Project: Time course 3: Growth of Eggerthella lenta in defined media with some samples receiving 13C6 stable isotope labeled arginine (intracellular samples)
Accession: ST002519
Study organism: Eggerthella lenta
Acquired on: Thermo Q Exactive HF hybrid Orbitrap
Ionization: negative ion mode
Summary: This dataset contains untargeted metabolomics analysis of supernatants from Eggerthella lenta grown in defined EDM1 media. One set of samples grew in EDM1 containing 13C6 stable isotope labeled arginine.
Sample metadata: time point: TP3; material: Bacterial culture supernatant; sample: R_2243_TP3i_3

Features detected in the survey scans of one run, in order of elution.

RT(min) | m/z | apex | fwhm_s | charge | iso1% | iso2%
9.99 | 188.9417 | 4.5e4 | 28 | - | - | -
9.99 | 296.8204 | 4.5e4 | 6 | 1 | 19 | -
9.99 | 316.8444 | 2.8e4 | 7 | - | - | -
9.99 | 217.8542 | 2.8e4 | 17 | - | - | -
9.99 | 336.8687 | 2.4e4 | 7 | - | - | -
9.99 | 292.9145 | 1.8e4 | 3 | - | - | -
9.99 | 238.9011 | 1.6e4 | 7 | - | - | -
9.99 | 276.8516 | 1.6e4 | 6 | - | - | -
10.00 | 161.9138 | 1.2e5 | 19 | - | - | -
10.00 | 117.9287 | 1.1e5 | 10 | - | - | -
10.00 | 314.8962 | 6.9e4 | 7 | - | - | -
10.00 | 259.8488 | 3.3e4 | 8 | - | - | -
10.00 | 336.8782 | 2.0e4 | 11 | - | - | -
10.00 | 162.9139 | 1.5e4 | 20 | - | - | -
10.00 | 412.8722 | 1.5e4 | 3 | - | - | -
10.00 | 116.9305 | 1.4e4 | 5 | - | - | -
10.01 | 89.0246 | 1.9e5 | 5 | - | - | -
10.01 | 98.9561 | 1.0e5 | 6 | - | - | -
10.01 | 145.9418 | 1.5e4 | 26 | - | - | -
10.03 | 181.9379 | 5.5e4 | 13 | - | - | -
10.03 | 565.0490 | 3.1e4 | 4 | - | - | -
10.03 | 115.9254 | 1.4e4 | 28 | - | - | -
10.04 | 176.9361 | 7.3e4 | 23 | - | - | -
10.05 | 294.8716 | 2.5e4 | 30 | - | - | -
10.05 | 189.9318 | 2.4e4 | 26 | - | - | -
10.08 | 159.9793 | 2.3e4 | 25 | - | - | -
10.09 | 78.9592 | 1.8e5 | 9 | - | - | -
10.09 | 118.0511 | 1.7e5 | 13 | - | - | -
10.09 | 117.9287 | 1.2e5 | 5 | - | - | -
10.09 | 248.9221 | 7.8e4 | 19 | - | - | -
10.09 | 292.9238 | 4.3e4 | 15 | - | - | -
10.09 | 412.8844 | 3.6e4 | 14 | - | - | -
10.09 | 193.9269 | 1.8e4 | 47 | - | - | -
10.10 | 195.9059 | 1.8e4 | 16 | - | - | -
10.10 | 159.9393 | 1.4e4 | 29 | - | - | -
10.10 | 346.8434 | 1.4e4 | 26 | - | - | -
10.12 | 158.9787 | 1.6e5 | 36 | - | - | -
10.12 | 116.9210 | 1.5e5 | 59 | - | - | -
10.12 | 216.9286 | 1.0e5 | 26 | - | - | -
10.12 | 113.9263 | 7.6e4 | 60 | - | - | -
10.12 | 215.8770 | 2.0e4 | 28 | - | - | -
10.13 | 111.0201 | 1.4e5 | 8 | - | - | -
10.13 | 194.9060 | 9.8e4 | 26 | - | - | -
10.13 | 102.9320 | 2.3e4 | 29 | - | - | -
10.13 | 116.9053 | 2.0e4 | 17 | - | - | -
10.14 | 314.9059 | 6.7e4 | 22 | - | - | -
10.14 | 210.9502 | 1.9e4 | 24 | - | - | -
10.14 | 434.8657 | 1.4e4 | 19 | - | - | -
10.15 | 160.9762 | 2.9e4 | 33 | - | - | -
10.15 | 336.8880 | 2.7e4 | 23 | - | - | -
10.18 | 111.0201 | 1.4e5 | 3 | - | - | -
10.18 | 91.0066 | 1.9e4 | 8 | - | - | -
10.19 | 595.6650 | 3.6e4 | 3 | 2 | 41 | -
10.21 | 89.0247 | 1.7e5 | 5 | - | - | -
10.21 | 117.9287 | 1.2e5 | 8 | - | - | -
10.21 | 213.8800 | 5.3e4 | 26 | - | - | -
10.22 | 111.0201 | 1.3e5 | 3 | - | - | -
10.22 | 181.9474 | 5.1e4 | 27 | - | - | -
10.22 | 177.9033 | 1.9e4 | 43 | - | - | -
10.22 | 266.8826 | 1.4e4 | 21 | - | - | -
10.23 | 301.9065 | 1.4e4 | 21 | - | - | -
10.23 | 115.8991 | 1.4e4 | 5 | - | - | -
10.24 | 115.9443 | 1.9e4 | 29 | - | - | -
10.26 | 61.9970 | 2.7e4 | 17 | - | - | -
10.27 | 111.0201 | 1.3e5 | 3 | - | - | -
10.31 | 117.9287 | 1.2e5 | 14 | - | - | -
10.31 | 316.8538 | 3.3e4 | 25 | - | - | -
10.31 | 284.9161 | 3.2e4 | 27 | - | - | -
10.31 | 243.8995 | 1.8e4 | 17 | - | - | -
10.32 | 102.0198 | 1.0e5 | 9 | - | - | -
10.32 | 201.9063 | 1.9e4 | 24 | - | - | -
10.32 | 91.0080 | 1.5e4 | 6 | - | - | -
10.35 | 154.9284 | 1.4e4 | 23 | - | - | -
10.38 | 100.9261 | 1.3e4 | 51 | - | - | -
10.39 | 102.0198 | 1.2e5 | 4 | 1 | 4 | -
10.40 | 118.0511 | 1.7e5 | 10 | - | - | -
10.40 | 130.0510 | 1.5e5 | 8 | - | - | -
10.40 | 111.0201 | 1.4e5 | 5 | - | - | -
10.40 | 129.0558 | 8.9e4 | 29 | - | - | -
10.40 | 116.9529 | 1.4e4 | 9 | - | - | -
10.43 | 96.9603 | 1.1e5 | 16 | - | - | -
10.45 | 130.0510 | 1.4e5 | 6 | - | - | -
10.45 | 91.0198 | 4.6e4 | 10 | - | - | -
10.45 | 346.8868 | 1.4e4 | 30 | - | - | -
10.45 | 117.0430 | 1.4e4 | 9 | - | - | -
10.47 | 115.9443 | 1.5e4 | 28 | - | - | -
10.48 | 96.9880 | 2.0e4 | 21 | - | - | -
10.48 | 96.9725 | 1.6e4 | 6 | - | - | -
10.48 | 96.9528 | 1.6e4 | 18 | - | - | -
10.49 | 118.0510 | 1.5e5 | 4 | - | - | -
10.49 | 90.9886 | 4.2e4 | 11 | - | - | -
10.49 | 146.9614 | 3.5e4 | 10 | - | - | -
10.51 | 102.0198 | 1.1e5 | 10 | - | - | -
10.51 | 164.9273 | 1.7e4 | 32 | - | - | -
10.52 | 226.9278 | 8.1e4 | 36 | - | - | -
10.52 | 278.8991 | 2.8e4 | 32 | - | - | -
10.52 | 208.9171 | 2.4e4 | 32 | - | - | -
10.52 | 294.9152 | 2.0e4 | 31 | - | - | -
10.52 | 91.0003 | 1.5e4 | 5 | - | - | -
10.52 | 165.8946 | 1.4e4 | 26 | - | - | -
10.57 | 304.9145 | 4.8e4 | 25 | - | - | -
10.57 | 75.0088 | 4.7e4 | 98 | - | - | -
10.57 | 146.9614 | 4.2e4 | 6 | - | - | -
10.57 | 174.9130 | 2.0e4 | 22 | - | - | -
10.57 | 310.8800 | 1.9e4 | 23 | - | - | -
10.57 | 96.9520 | 1.8e4 | 45 | - | - | -
10.57 | 223.9087 | 1.7e4 | 39 | - | - | -
10.59 | 118.0511 | 1.7e5 | 9 | - | - | -
10.59 | 129.0558 | 9.2e4 | 11 | - | - | -
10.59 | 121.0295 | 4.0e4 | 94 | - | - | -
10.59 | 310.9314 | 1.8e4 | 52 | - | - | -
10.60 | 129.9758 | 6.0e4 | 25 | - | - | -
10.60 | 372.9019 | 2.1e4 | 26 | - | - | -
10.60 | 326.8527 | 2.0e4 | 37 | - | - | -
10.60 | 378.8680 | 1.4e4 | 27 | - | - | -
10.61 | 212.1295 | 1.3e4 | 7 | - | - | -
10.63 | 111.0201 | 1.5e5 | 8 | - | - | -
10.63 | 130.0510 | 1.4e5 | 13 | - | - | -
10.63 | 117.9287 | 8.2e4 | 7 | - | - | -
10.63 | 242.9437 | 5.2e4 | 52 | - | - | -
10.63 | 320.8866 | 4.4e4 | 56 | - | - | -
10.63 | 163.8975 | 3.7e4 | 33 | - | - | -
10.63 | 178.9491 | 3.5e4 | 37 | - | - | -
10.64 | 202.9291 | 4.5e4 | 64 | - | - | -
10.64 | 248.9098 | 3.8e4 | 40 | - | - | -
10.64 | 129.9364 | 2.9e4 | 37 | - | - | -
10.65 | 96.9715 | 2.0e4 | 5 | - | - | -
10.65 | 174.9153 | 1.9e4 | 18 | - | - | -
10.69 | 91.0196 | 4.8e4 | 6 | - | - | -
10.71 | 96.9602 | 7.3e4 | 27 | - | - | -
10.71 | 174.9993 | 2.0e4 | 19 | - | - | -
10.71 | 61.9973 | 1.8e4 | 11 | - | - | -
10.71 | 171.9319 | 1.7e4 | 40 | - | - | -
10.71 | 117.0428 | 1.4e4 | 11 | - | - | -
10.73 | 118.0510 | 1.6e5 | 9 | - | - | -
10.73 | 130.0510 | 1.6e5 | 10 | - | - | -
10.73 | 316.8974 | 1.7e4 | 31 | - | - | -
10.74 | 394.8405 | 1.6e4 | 45 | - | - | -
10.74 | 243.9179 | 1.5e4 | 33 | - | - | -
10.76 | 388.8745 | 1.9e4 | 49 | - | - | -
10.77 | 192.9003 | 1.9e4 | 65 | - | - | -
10.77 | 146.9687 | 1.3e4 | 10 | - | - | -
10.79 | 111.0201 | 1.3e5 | 6 | - | - | -
10.80 | 129.9758 | 6.2e4 | 11 | - | - | -
10.84 | 90.9337 | 2.4e4 | 45 | - | - | -
10.85 | 61.9796 | 1.7e4 | 6 | - | - | -
10.86 | 90.9884 | 3.7e4 | 6 | - | - | -
10.90 | 111.0201 | 1.4e5 | 7 | - | - | -
10.90 | 129.0558 | 1.0e5 | 30 | - | - | -
10.92 | 91.0191 | 3.8e4 | 6 | - | - | -
10.95 | 129.9758 | 6.1e4 | 6 | - | - | -
10.96 | 212.0179 | 1.4e4 | 21 | - | - | -
10.98 | 111.0201 | 1.6e5 | 6 | - | - | -
10.98 | 130.0510 | 1.5e5 | 14 | - | - | -
10.98 | 99.9259 | 7.5e4 | 17 | - | - | -
10.98 | 285.9089 | 3.8e4 | 14 | - | - | -
10.98 | 239.9032 | 3.1e4 | 10 | - | - | -
11.00 | 146.9687 | 1.5e4 | 13 | - | - | -
11.08 | 146.9616 | 1.7e4 | 13 | - | - | -
11.09 | 118.0510 | 1.3e5 | 4 | - | - | -
11.11 | 111.0201 | 1.4e5 | 9 | - | - | -
11.16 | 90.9885 | 3.6e4 | 5 | - | - | -
11.21 | 102.0198 | 1.0e5 | 33 | - | - | -
11.21 | 96.9602 | 6.4e4 | 14 | - | - | -
11.21 | 119.0350 | 3.1e4 | 30 | - | - | -
11.22 | 118.0510 | 1.4e5 | 25 | - | - | -
11.24 | 96.9874 | 1.3e4 | 33 | - | - | -
11.29 | 111.0201 | 1.4e5 | 6 | - | - | -
11.30 | 129.0558 | 1.1e5 | 6 | - | - | -
11.30 | 96.9528 | 1.4e4 | 18 | - | - | -
11.37 | 118.9268 | 1.3e4 | 10 | - | - | -
11.38 | 116.9969 | 1.3e4 | 18 | - | - | -
11.40 | 90.9887 | 2.8e4 | 4 | - | - | -
11.41 | 96.9602 | 5.7e4 | 9 | - | - | -
11.41 | 91.0194 | 4.6e4 | 18 | - | - | -
11.41 | 117.0427 | 1.4e4 | 42 | - | - | -
11.49 | 61.9976 | 2.0e4 | 6 | - | - | -
11.49 | 91.0003 | 1.7e4 | 10 | - | - | -
11.52 | 131.0714 | 3.6e4 | 120 | - | - | -
11.52 | 146.9985 | 1.5e4 | 42 | - | - | -
11.53 | 102.0198 | 1.1e5 | 20 | - | - | -
11.54 | 98.0249 | 7.8e4 | 13 | - | - | -
11.56 | 118.0510 | 1.5e5 | 11 | - | - | -
11.56 | 119.0350 | 3.9e4 | 10 | - | - | -
11.56 | 91.0070 | 1.7e4 | 10 | - | - | -
11.57 | 111.0201 | 1.5e5 | 4 | - | - | -
11.57 | 116.9959 | 1.5e4 | 19 | - | - | -
11.65 | 129.0558 | 1.2e5 | 6 | - | - | -
11.69 | 152.9786 | 4.3e4 | 28 | - | - | -
11.69 | 163.8822 | 1.3e4 | 22 | - | - | -
11.69 | 181.9770 | 1.3e4 | 16 | - | - | -
11.70 | 130.0510 | 1.6e5 | 41 | - | - | -
11.70 | 111.0201 | 1.5e5 | 13 | - | - | -
11.70 | 118.0510 | 1.4e5 | 6 | - | - | -
11.73 | 61.9971 | 2.6e4 | 5 | - | - | -
11.73 | 154.9744 | 2.1e4 | 30 | - | - | -
11.77 | 207.9763 | 2.3e4 | 22 | - | - | -
11.83 | 130.0510 | 1.6e5 | 6 | - | - | -
11.83 | 111.0201 | 1.5e5 | 5 | - | - | -
11.83 | 129.0558 | 1.4e5 | 13 | - | - | -
11.83 | 90.9886 | 3.7e4 | 4 | - | - | -
11.83 | 119.0350 | 3.3e4 | 19 | - | - | -
11.83 | 61.9798 | 2.0e4 | 6 | - | - | -
11.83 | 116.9969 | 1.5e4 | 4 | - | - | -
11.85 | 212.0205 | 1.3e4 | 6 | - | - | -
11.87 | 146.9991 | 2.0e4 | 16 | - | - | -
11.89 | 91.0203 | 4.8e4 | 16 | - | - | -
11.89 | 117.0428 | 1.3e4 | 12 | - | - | -
11.90 | 91.0067 | 2.3e4 | 11 | - | - | -
11.91 | 118.0511 | 1.4e5 | 10 | - | - | -
